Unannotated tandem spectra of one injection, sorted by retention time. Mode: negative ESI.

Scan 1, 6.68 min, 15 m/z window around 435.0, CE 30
| m/z | RelativeIntensity % |
| --- | --- |
| 118.96 | 8 |
| 130.98 | 5 |
| 146.96 | 95 |
| 174.96 | 100 |
| 304.91 | 19 |
| 350.89 | 6 |
| 434.87 | 4 |

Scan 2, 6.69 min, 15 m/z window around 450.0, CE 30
| m/z | RelativeIntensity % |
| --- | --- |
| 57.03 | 29 |
| 59.01 | 14 |
| 61.99 | 11 |
| 83.05 | 12 |
| 87.01 | 15 |
| 94.98 | 12 |
| 97.06 | 13 |
| 102.99 | 24 |
| 118.96 | 23 |
| 130.98 | 39 |
| 132.98 | 12 |
| 146.96 | 100 |
| 158.98 | 22 |
| 160.98 | 15 |
| 174.96 | 76 |
| 234.94 | 10 |
| 236.91 | 23 |
| 252.96 | 10 |
| 264.90 | 33 |
| 310.87 | 19 |
| 325.18 | 16 |
| 326.90 | 10 |
| 328.88 | 12 |
| 338.87 | 19 |
| 366.87 | 12 |
| 372.87 | 11 |
| 374.92 | 12 |
| 382.86 | 18 |
| 385.19 | 22 |
| 386.89 | 11 |
| 389.26 | 21 |
| 390.26 | 17 |
| 407.26 | 10 |
| 410.85 | 10 |
| 424.87 | 21 |
| 426.85 | 9 |

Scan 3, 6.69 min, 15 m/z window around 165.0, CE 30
| m/z | RelativeIntensity % |
| --- | --- |
| 68.99 | 100 |
| 86.99 | 6 |
| 102.99 | 66 |
| 103.99 | 11 |
| 104.99 | 22 |
| 118.96 | 30 |
| 130.98 | 75 |
| 131.98 | 11 |
| 132.98 | 46 |
| 136.93 | 8 |
| 146.96 | 12 |

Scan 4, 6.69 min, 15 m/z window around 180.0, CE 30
| m/z | RelativeIntensity % |
| --- | --- |
| 118.96 | 60 |
| 146.96 | 100 |
| 174.96 | 6 |

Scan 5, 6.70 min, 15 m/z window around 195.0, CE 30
| m/z | RelativeIntensity % |
| --- | --- |
| 57.03 | 13 |
| 59.01 | 18 |
| 61.99 | 73 |
| 73.03 | 7 |
| 74.10 | 5 |
| 76.97 | 8 |
| 86.73 | 5 |
| 87.01 | 14 |
| 90.97 | 8 |
| 97.06 | 6 |
| 99.04 | 6 |
| 102.99 | 9 |
| 107.40 | 6 |
| 109.06 | 11 |
| 111.08 | 6 |
| 113.06 | 8 |
| 118.96 | 11 |
| 125.10 | 11 |
| 132.98 | 17 |
| 135.04 | 13 |
| 146.96 | 9 |
| 150.94 | 10 |
| 153.09 | 8 |
| 154.95 | 32 |
| 155.11 | 12 |
| 160.98 | 61 |
| 163.95 | 7 |
| 166.99 | 6 |
| 168.95 | 19 |
| 168.96 | 100 |
| 169.96 | 8 |
| 178.93 | 7 |
| 182.96 | 7 |
| 182.98 | 16 |
| 188.97 | 19 |
| 191.11 | 10 |

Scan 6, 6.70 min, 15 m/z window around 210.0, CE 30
| m/z | RelativeIntensity % |
| --- | --- |
| 57.03 | 6 |
| 102.99 | 9 |
| 120.95 | 4 |
| 130.98 | 8 |
| 134.96 | 10 |
| 144.01 | 43 |
| 152.97 | 17 |
| 160.98 | 4 |
| 162.95 | 12 |
| 168.96 | 11 |
| 171.02 | 5 |
| 174.99 | 4 |
| 180.96 | 100 |
| 181.97 | 18 |
| 182.96 | 18 |
| 182.98 | 15 |
| 188.97 | 9 |
| 197.99 | 25 |
| 204.03 | 23 |
| 205.03 | 4 |
| 207.01 | 10 |
| 207.14 | 5 |
| 208.96 | 7 |

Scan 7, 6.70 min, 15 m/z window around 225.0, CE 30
| m/z | RelativeIntensity % |
| --- | --- |
| 87.01 | 5 |
| 102.99 | 21 |
| 118.96 | 9 |
| 130.98 | 48 |
| 131.98 | 7 |
| 132.98 | 17 |
| 134.96 | 10 |
| 136.98 | 6 |
| 146.96 | 10 |
| 148.97 | 17 |
| 150.99 | 4 |
| 152.97 | 16 |
| 158.98 | 26 |
| 160.98 | 10 |
| 162.95 | 11 |
| 166.99 | 35 |
| 167.99 | 7 |
| 168.98 | 7 |
| 174.99 | 5 |
| 176.97 | 10 |
| 178.93 | 12 |
| 180.97 | 72 |
| 181.97 | 16 |
| 182.96 | 15 |
| 188.97 | 17 |
| 194.98 | 100 |
| 195.98 | 20 |
| 196.94 | 30 |
| 196.98 | 16 |
| 196.99 | 21 |
| 198.94 | 4 |
| 202.99 | 5 |
| 216.97 | 6 |
| 222.98 | 7 |

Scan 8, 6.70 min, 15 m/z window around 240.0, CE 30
| m/z | RelativeIntensity % |
| --- | --- |
| 74.99 | 9 |
| 87.01 | 16 |
| 89.01 | 9 |
| 102.99 | 74 |
| 103.99 | 8 |
| 104.98 | 12 |
| 110.92 | 9 |
| 112.92 | 11 |
| 117.00 | 18 |
| 118.96 | 10 |
| 120.95 | 11 |
| 122.95 | 8 |
| 130.98 | 100 |
| 131.98 | 14 |
| 132.98 | 21 |
| 146.96 | 61 |
| 148.95 | 7 |
| 150.99 | 10 |
| 158.98 | 24 |
| 160.98 | 14 |
| 174.96 | 42 |
| 174.99 | 10 |
| 176.96 | 9 |
| 178.93 | 10 |
| 181.00 | 16 |
| 188.97 | 50 |
| 189.97 | 15 |
| 190.97 | 17 |
| 196.94 | 45 |
| 202.99 | 15 |
| 209.00 | 19 |
| 210.96 | 22 |
| 216.97 | 81 |
| 217.97 | 26 |
| 218.97 | 34 |
| 238.95 | 7 |

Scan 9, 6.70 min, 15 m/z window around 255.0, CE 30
| m/z | RelativeIntensity % |
| --- | --- |
| 74.99 | 1 |
| 81.88 | 1 |
| 89.01 | 3 |
| 92.96 | 2 |
| 102.99 | 17 |
| 103.99 | 2 |
| 104.98 | 2 |
| 114.99 | 2 |
| 117.00 | 16 |
| 118.00 | 1 |
| 119.00 | 2 |
| 120.95 | 6 |
| 122.95 | 2 |
| 130.98 | 33 |
| 131.98 | 4 |
| 132.98 | 4 |
| 145.00 | 5 |
| 146.96 | 4 |
| 148.95 | 3 |
| 158.98 | 7 |
| 160.98 | 2 |
| 174.99 | 4 |
| 188.97 | 6 |
| 189.97 | 2 |
| 190.97 | 2 |
| 202.99 | 5 |
| 203.99 | 1 |
| 204.99 | 2 |
| 214.99 | 7 |
| 215.99 | 3 |
| 216.99 | 2 |
| 230.98 | 5 |
| 231.99 | 1 |
| 232.95 | 2 |
| 232.98 | 3 |
| 255.23 | 100 |

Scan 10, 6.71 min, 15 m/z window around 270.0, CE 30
| m/z | RelativeIntensity % |
| --- | --- |
| 61.99 | 5 |
| 86.99 | 4 |
| 96.96 | 4 |
| 102.99 | 30 |
| 114.99 | 8 |
| 117.00 | 6 |
| 120.95 | 8 |
| 130.98 | 100 |
| 131.98 | 13 |
| 132.98 | 20 |
| 146.96 | 15 |
| 148.95 | 6 |
| 158.98 | 60 |
| 159.98 | 10 |
| 160.97 | 11 |
| 174.96 | 10 |
| 269.25 | 12 |

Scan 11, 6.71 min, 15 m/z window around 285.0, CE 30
| m/z | RelativeIntensity % |
| --- | --- |
| 61.99 | 8 |
| 102.99 | 14 |
| 114.99 | 6 |
| 118.96 | 16 |
| 130.98 | 57 |
| 131.98 | 8 |
| 132.98 | 15 |
| 146.96 | 100 |
| 158.98 | 32 |
| 159.98 | 5 |
| 160.98 | 11 |
| 174.95 | 83 |
| 281.25 | 23 |
| 282.25 | 6 |
| 283.26 | 13 |

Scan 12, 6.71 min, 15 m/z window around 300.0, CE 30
| m/z | RelativeIntensity % |
| --- | --- |
| 118.96 | 15 |
| 146.96 | 100 |
| 174.96 | 72 |

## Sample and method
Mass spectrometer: Thermo Q Exactive Orbitrap
Study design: Affinity purification of His-tagged E. coli essential enzymes and transcription factors overexpressed in E. coli, followed by LC-MS of co-purified endogenous small molecule ligands. Each bait protein was pulled down from cells grown in terrific broth, with standard mixes run for compound identification.
Sample: method: negative ion mode, C18 reversed phase; material: small molecule standard mixes; run type: standard; chromatography: Reversed phase; Thermo Hypersil GOLD aQ C18 (100 x 2.1mm,1.9um); pulldowngroup: standards
Data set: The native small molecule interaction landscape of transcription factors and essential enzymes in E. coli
